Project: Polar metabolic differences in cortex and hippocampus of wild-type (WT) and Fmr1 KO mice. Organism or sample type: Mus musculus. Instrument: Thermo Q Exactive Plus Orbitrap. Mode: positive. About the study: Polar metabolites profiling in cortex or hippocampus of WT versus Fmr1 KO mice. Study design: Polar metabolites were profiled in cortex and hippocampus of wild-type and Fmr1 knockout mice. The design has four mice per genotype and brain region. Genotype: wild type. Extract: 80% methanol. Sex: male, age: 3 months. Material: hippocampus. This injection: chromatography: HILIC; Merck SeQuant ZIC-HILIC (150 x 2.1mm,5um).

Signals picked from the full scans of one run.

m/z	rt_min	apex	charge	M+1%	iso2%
158.096	5.71	3.9e6	1	11	-
104.107	5.71	3.5e6	-	-	-
157.079	5.71	3.1e6	-	-	-
155.154	5.71	2.7e6	1	10	-
144.982	5.71	2.2e6	-	-	-
215.154	5.71	2.0e6	-	-	-
219.097	5.71	1.8e6	1	10	-
185.111	5.71	1.4e6	-	-	-
139.123	5.71	1.3e6	1	9	-
156.042	5.71	8.2e5	-	-	-
130.050	5.73	3.8e6	-	-	-
138.043	5.73	2.7e6	1	6	-
137.041	5.73	1.4e6	-	-	-
118.086	5.76	8.7e7	1	0	-
138.049	5.76	1.1e7	1	3	-
119.090	5.76	4.8e6	1	8	-
537.168	5.76	2.7e6	1	24	-
88.076	5.76	2.7e6	-	-	-
119.035	5.76	7.5e5	-	-	-
137.046	5.78	2.0e8	1	0	-
269.088	5.78	2.0e7	1	11	1
559.150	5.78	7.3e6	-	-	-
575.124	5.78	1.1e6	1	24	-
214.091	5.78	7.6e5	-	-	-
123.055	5.81	2.5e6	1	8	-
141.066	5.81	9.1e5	1	7	-
248.149	5.83	3.2e6	1	13	-
104.053	5.83	2.9e6	1	5	7
84.045	5.83	1.2e6	-	-	-
144.982	5.83	7.7e5	-	-	-
560.154	5.85	1.6e6	-	-	-
112.051	5.85	1.1e6	-	-	-
314.145	5.85	8.9e5	1	15	-
150.058	5.88	2.3e7	1	6	5
212.095	5.88	1.6e7	1	7	-
133.032	5.88	9.2e6	1	6	4
307.044	5.88	4.6e6	1	12	7
473.177	5.90	9.1e5	1	23	-
291.070	5.93	6.7e6	1	10	-
205.097	5.95	4.7e6	1	12	-
188.070	5.97	9.0e6	1	12	-
189.087	5.97	7.8e6	1	8	1
74.097	5.97	5.3e6	-	-	-
88.076	5.97	3.3e6	-	-	-
157.079	5.97	2.9e6	1	7	-
130.159	5.97	2.1e6	1	9	-
84.045	5.97	1.7e6	1	5	-
215.154	5.97	9.8e5	-	-	-
130.050	6.00	5.2e6	1	6	-
172.060	6.00	1.8e6	1	9	-
512.173	6.00	1.1e6	1	21	-
138.055	6.05	2.8e7	1	7	-
201.087	6.05	3.0e6	1	9	-
245.161	6.05	1.4e6	1	10	-
282.119	6.17	3.4e6	1	12	-
487.178	6.21	1.2e7	1	20	4
244.093	6.21	8.2e6	1	10	-
266.074	6.21	1.9e6	1	11	-
139.050	6.21	1.8e6	-	-	-
112.051	6.24	2.8e7	1	5	-
171.149	6.26	4.0e6	-	-	-
157.079	6.26	3.3e6	1	6	-
144.982	6.26	2.1e6	-	-	-
155.154	6.26	2.1e6	-	-	-
215.154	6.26	1.4e6	1	10	-
185.111	6.26	1.2e6	-	-	-
146.980	6.26	1.0e6	-	-	-
157.061	6.31	3.1e6	1	8	-
224.128	6.31	2.3e6	1	14	-
113.000	6.31	1.3e6	-	-	-
224.113	6.34	1.3e6	1	12	-
203.139	6.34	7.5e5	-	-	-
148.097	6.36	1.4e6	1	6	-
104.071	6.38	3.8e6	1	5	-
123.055	6.38	2.1e6	-	-	-
116.071	6.43	1.2e6	-	-	-
104.071	6.46	4.0e6	-	-	-
170.092	6.50	2.1e6	-	-	-
204.087	6.50	1.2e6	1	10	-
116.071	6.53	1.3e7	-	-	-
130.086	6.53	4.2e6	1	7	-
113.108	6.53	3.2e6	-	-	-
244.079	6.53	1.6e6	1	9	-
84.081	6.53	1.0e6	-	-	-
72.081	6.58	6.6e6	1	5	-
234.077	6.58	1.2e6	1	8	5
144.982	6.63	8.1e5	-	-	-
166.072	6.65	1.3e6	-	-	-
116.071	6.70	6.4e7	1	5	-
152.057	6.70	6.6e6	-	-	-
70.066	6.75	5.8e6	-	-	-
146.980	6.75	4.3e6	-	-	-
171.149	6.75	4.3e6	-	-	-
157.079	6.75	4.2e6	-	-	-
111.092	6.75	3.9e6	1	5	-
155.154	6.75	3.6e6	1	8	-
158.096	6.75	3.4e6	1	10	-
215.154	6.75	2.7e6	-	-	-
185.111	6.75	1.9e6	-	-	-
104.107	6.75	8.0e5	-	-	-
241.154	6.77	4.7e6	1	14	-
162.112	6.79	1.9e7	-	-	-
198.089	6.79	1.0e7	1	7	1
152.057	6.79	7.6e6	1	6	-
284.099	6.79	4.3e6	1	11	-
322.054	6.79	2.1e6	-	-	-
116.066	6.79	8.2e5	-	-	-
306.081	6.82	3.4e6	1	11	-
146.117	6.82	2.7e6	-	-	-
113.108	6.82	2.4e6	-	-	-
70.066	6.84	6.8e6	1	8	-
117.074	6.84	6.0e6	1	8	-
136.076	6.84	2.6e6	-	-	-
111.092	6.84	9.2e5	-	-	-
160.097	6.84	8.2e5	1	8	-
116.071	6.87	1.0e8	1	0	-
104.071	6.91	1.1e6	-	-	-
171.149	6.94	3.8e6	-	-	-
170.092	6.94	3.6e6	-	-	-
231.170	6.94	3.1e6	1	12	-
157.079	6.94	2.9e6	-	-	-
185.111	6.94	1.1e6	-	-	-
215.154	6.94	9.1e5	-	-	-
136.076	6.99	4.9e6	1	9	-
165.054	6.99	4.1e6	1	10	-
113.108	6.99	2.5e6	-	-	-
123.044	6.99	2.0e6	-	-	-
119.049	6.99	1.3e6	1	10	-
182.081	7.01	1.2e7	1	11	-
229.154	7.01	1.9e6	1	13	-
91.055	7.01	1.2e6	1	8	-
74.097	7.03	3.2e6	-	-	-
147.044	7.03	1.1e6	1	10	-
162.105	7.06	1.6e6	-	-	-
190.144	7.06	9.5e5	1	9	-
146.081	7.08	2.3e6	1	10	-
143.081	7.08	1.5e6	1	9	-
111.092	7.08	1.3e6	-	-	-
161.092	7.08	8.6e5	-	-	-
162.105	7.11	2.6e6	-	-	-
144.982	7.11	8.5e5	-	-	-
122.081	7.15	2.1e6	-	-	-
147.121	7.18	3.9e6	1	4	-
162.112	7.20	4.1e8	1	8	1
160.133	7.20	9.3e6	-	-	-
74.097	7.20	2.5e6	-	-	-
385.128	7.20	2.0e6	1	17	5
102.092	7.20	1.3e6	-	-	-
215.154	7.20	1.3e6	-	-	-
185.111	7.20	1.0e6	-	-	-
163.109	7.23	1.6e6	1	10	-
162.107	7.25	2.8e6	1	5	-
146.117	7.27	6.7e7	1	7	-
144.982	7.27	8.4e5	-	-	-
161.137	7.27	7.9e5	-	-	-
111.092	7.30	1.1e6	-	-	-
175.108	7.32	3.9e6	1	8	-
87.044	7.35	8.8e5	-	-	-
173.092	7.35	8.0e5	-	-	-
166.053	7.39	1.5e6	1	6	-
574.094	7.44	4.7e6	1	18	5
276.144	7.47	1.3e6	1	14	-
104.071	7.49	1.6e6	-	-	-
74.097	7.51	3.1e6	-	-	-
247.057	7.51	1.5e6	1	8	-
98.985	7.51	1.2e6	-	-	-
241.129	7.59	3.4e6	1	11	-
277.089	7.59	1.3e6	1	10	-
113.108	7.61	2.1e6	-	-	-
205.068	7.66	2.0e6	1	6	-
88.076	7.71	3.1e6	-	-	-
123.055	7.76	2.1e6	-	-	-
191.102	7.78	2.4e6	1	9	-
280.092	7.78	2.4e6	-	-	-
380.112	7.78	1.7e6	1	14	5
666.131	7.78	9.0e5	1	27	-
336.087	7.80	2.1e6	1	9	-
174.087	7.80	1.3e6	-	-	-
332.095	7.80	1.1e6	1	19	-
133.074	7.83	2.7e6	-	-	-
157.079	7.83	1.1e6	-	-	-
274.092	7.85	3.8e6	1	13	-
310.113	7.85	3.2e6	1	12	-
292.102	7.85	2.3e6	1	11	-
362.083	7.85	2.2e6	1	12	-
255.145	7.85	1.7e6	1	17	-
258.110	7.88	3.4e8	1	9	1
133.080	7.88	2.7e7	-	-	-
114.066	7.88	5.2e6	-	-	-
184.073	7.88	1.7e6	-	-	-
259.107	7.88	1.2e6	-	-	-
104.107	7.90	1.0e7	1	6	-
120.066	7.90	4.6e6	1	6	-
74.061	7.90	1.5e6	-	-	-
284.106	7.90	1.1e6	-	-	-
258.098	7.92	2.2e6	-	-	-
515.212	7.92	1.7e6	1	21	-
102.055	7.92	1.2e6	-	-	-
156.077	7.92	1.2e6	-	-	-
258.091	7.92	8.7e5	-	-	-
132.071	7.95	7.7e6	-	-	-
343.164	7.95	1.4e6	-	-	-
118.086	7.97	6.0e6	-	-	-
132.065	7.97	1.7e6	-	-	-
133.080	7.99	6.8e7	-	-	-
695.132	7.99	7.7e5	-	-	-
348.070	8.02	3.8e7	1	11	2
132.071	8.02	1.3e7	-	-	-
389.179	8.02	6.4e6	1	13	-
132.088	8.02	2.1e6	-	-	-
136.062	8.04	2.4e6	-	-	-
132.072	8.07	1.4e7	-	-	-
479.139	8.09	2.8e6	-	-	-
664.115	8.09	2.0e6	1	36	-
132.077	8.11	1.9e9	1	5	-
133.080	8.11	8.3e7	1	10	1
133.074	8.11	2.1e7	-	-	-
114.066	8.11	1.8e7	-	-	-
87.056	8.14	9.0e5	-	-	-
90.055	8.16	4.4e7	-	-	-
263.146	8.16	3.3e7	-	-	-
147.076	8.16	6.2e6	-	-	-
132.068	8.16	3.3e6	-	-	-
132.125	8.16	1.9e6	-	-	-
132.093	8.18	3.4e6	-	-	-
115.070	8.18	1.2e6	-	-	-
134.077	8.18	1.1e6	-	-	-
132.053	8.18	8.3e5	-	-	-
132.059	8.21	2.0e6	-	-	-
132.096	8.21	1.2e6	-	-	-
525.284	8.21	1.0e6	-	-	-
132.100	8.21	7.5e5	-	-	-
132.061	8.23	4.3e6	-	-	-
132.085	8.23	4.2e6	-	-	-
132.092	8.23	3.5e6	-	-	-
264.149	8.23	2.9e6	-	-	-
91.059	8.23	1.6e6	-	-	-
133.074	8.25	2.2e7	-	-	-
114.066	8.25	1.9e7	-	-	-
132.082	8.25	1.2e7	-	-	-
132.086	8.25	3.3e6	-	-	-
132.028	8.25	1.9e6	-	-	-
132.073	8.28	1.1e7	-	-	-
126.022	8.28	4.4e6	-	-	-
132.063	8.28	2.3e6	-	-	-
115.050	8.28	1.2e6	-	-	-
90.055	8.30	4.1e7	-	-	-
132.072	8.30	1.7e7	-	-	-
132.083	8.30	6.3e6	-	-	-
129.066	8.33	8.2e6	1	6	-
132.069	8.33	3.4e6	-	-	-
132.060	8.35	3.7e6	-	-	-
133.080	8.37	8.0e7	-	-	-
133.074	8.37	2.0e7	-	-	-
217.129	8.37	1.6e6	-	-	-
84.045	8.40	3.3e7	-	-	-
128.018	8.40	2.9e6	-	-	-
130.050	8.42	1.7e8	1	0	-
129.066	8.42	9.3e6	1	6	-
146.092	8.42	7.1e6	1	8	-
118.086	8.42	3.9e6	-	-	-
104.071	8.42	3.2e6	-	-	-
83.061	8.42	1.5e6	-	-	-
147.070	8.42	1.2e6	-	-	-
87.044	8.44	3.3e6	-	-	-
261.144	8.44	2.1e6	-	-	-
126.017	8.44	8.1e5	-	-	-
147.076	8.47	1.9e8	1	0	1
84.045	8.47	4.1e7	1	5	-
148.080	8.47	1.1e7	1	11	-
131.053	8.47	1.0e7	1	11	9
134.081	8.47	3.1e6	-	-	-
108.012	8.47	2.7e6	-	-	-
110.027	8.47	1.2e6	-	-	-
130.055	8.47	1.2e6	-	-	-
86.060	8.49	1.1e7	-	-	-
146.092	8.49	7.6e6	-	-	-
148.060	8.49	2.7e6	-	-	-
148.073	8.49	1.7e6	-	-	-
522.120	8.49	9.8e5	-	-	-
104.071	8.51	3.0e7	-	-	-
87.044	8.51	1.8e7	-	-	-
101.071	8.51	4.7e6	1	6	-
130.045	8.51	1.2e6	-	-	-
126.022	8.54	1.5e8	1	2	5
251.036	8.54	8.9e6	1	5	9
108.012	8.54	3.0e6	-	-	-
501.065	8.54	2.9e6	1	9	18
626.080	8.54	1.5e6	1	22	15
127.021	8.54	1.3e6	-	-	-
376.051	8.54	1.3e6	-	-	-
147.081	8.54	9.9e5	-	-	-
102.055	8.56	2.3e6	-	-	-
190.071	8.56	1.0e6	-	-	-
105.074	8.58	4.1e6	-	-	-
134.045	8.58	2.9e6	-	-	-
126.027	8.58	1.0e6	-	-	-
86.060	8.65	4.7e7	-	-	-
102.055	8.65	3.8e6	-	-	-
179.048	8.65	2.1e6	-	-	-
310.095	8.65	8.6e5	-	-	-
233.059	8.65	7.9e5	-	-	-
87.044	8.68	5.4e7	-	-	-
118.086	8.68	4.8e6	-	-	-
308.091	8.70	6.1e7	-	-	-
227.114	8.70	5.2e6	1	12	-
310.086	8.70	2.6e6	-	-	-
110.071	8.75	2.9e6	-	-	-
104.071	8.77	1.5e8	1	4	1
87.044	8.77	6.7e7	1	4	1
86.060	8.77	5.6e7	1	0	-
399.144	8.77	8.5e6	1	18	5
309.094	8.77	6.5e6	-	-	-
88.040	8.77	3.1e6	-	-	-
80.050	8.77	1.0e6	-	-	-
250.093	8.77	8.3e5	-	-	-
198.053	8.82	7.8e5	-	-	-
87.044	8.84	5.6e7	-	-	-
216.063	8.84	4.6e6	1	10	-
184.065	8.84	2.5e6	-	-	-
106.050	8.84	1.6e6	-	-	-
184.062	8.84	9.8e5	-	-	-
367.139	8.87	5.2e6	1	11	-
125.000	8.87	1.9e6	-	-	-
116.034	8.87	1.7e6	-	-	-
118.061	8.87	1.7e6	-	-	-
330.073	8.87	8.3e5	-	-	-
184.073	8.89	3.4e8	1	5	1
84.045	8.89	3.0e7	1	5	-
262.050	8.89	4.4e6	-	-	-
148.054	8.89	9.5e5	-	-	-
86.097	8.91	1.8e6	-	-	-
178.123	8.91	1.7e6	1	14	-
185.071	8.91	1.3e6	-	-	-
560.078	8.94	3.9e6	1	19	6
135.048	8.94	1.1e6	-	-	-
176.055	8.96	2.6e7	1	7	1
158.045	8.96	1.3e7	1	7	-
102.055	8.96	1.2e7	1	5	-
88.040	8.96	6.9e6	-	-	-
88.076	8.96	2.5e6	-	-	-
106.050	8.96	1.9e6	-	-	-
148.060	8.98	1.5e8	1	6	1
84.045	8.98	3.4e7	1	4	-
156.077	8.98	3.1e7	1	8	-
104.107	8.98	1.8e6	-	-	-
198.037	8.98	1.3e6	-	-	-
134.045	9.01	2.4e7	-	-	-
116.034	9.01	3.0e6	1	4	-
223.119	9.03	2.4e6	1	13	-
156.077	9.05	3.3e7	1	7	-
241.129	9.05	1.4e7	1	11	-
110.072	9.05	1.0e7	1	6	-
159.076	9.05	6.1e6	1	7	-
176.103	9.05	5.4e6	1	8	-
118.061	9.05	4.7e6	1	4	-
144.065	9.05	1.1e6	-	-	-
428.036	9.08	7.9e6	1	12	-
162.076	9.10	2.2e6	1	8	-
98.985	9.10	2.1e6	-	-	-
74.024	9.13	1.1e6	-	-	-
489.114	9.15	5.0e6	1	16	3
147.076	9.17	5.1e6	-	-	-
276.119	9.22	4.0e6	1	10	-
232.129	9.24	4.2e6	1	10	-
275.052	9.24	1.8e6	1	10	-
325.043	9.24	1.1e6	-	-	-
204.087	9.24	8.6e5	-	-	-
608.088	9.24	7.9e5	1	22	-
126.103	9.32	2.8e6	1	8	-
109.076	9.32	1.5e6	-	-	-
118.086	9.34	5.9e6	-	-	-
277.139	9.39	1.8e6	1	12	-
231.097	9.41	7.7e5	-	-	-
137.046	9.51	2.7e6	1	6	-
349.054	9.51	2.3e6	1	11	-
142.026	9.53	9.9e6	1	2	1
283.045	9.53	1.4e6	-	-	-
233.149	9.68	1.3e6	1	13	-
144.982	9.73	1.1e6	-	-	-
132.077	9.80	1.3e8	1	5	-
130.050	9.80	1.1e7	1	6	-
147.076	9.80	9.1e6	1	5	-
104.107	9.80	8.7e6	-	-	-
258.110	9.80	5.6e6	-	-	-
90.055	9.80	2.9e6	-	-	-
162.112	9.80	2.2e6	-	-	-
126.022	9.80	1.5e6	-	-	-
176.055	9.80	8.6e5	-	-	-
233.113	9.85	2.3e6	1	11	-
324.059	9.85	1.3e6	1	11	-
223.075	9.87	1.9e6	-	-	-
447.067	9.89	8.8e5	1	16	-
260.197	9.92	1.4e6	1	14	-
508.003	9.96	1.9e6	1	12	-
710.363	9.96	1.0e6	-	-	-
212.095	9.99	1.2e7	-	-	-
621.569	9.99	1.2e6	-	-	-
205.155	10.01	1.3e6	1	8	-
621.443	10.01	1.3e6	-	-	-
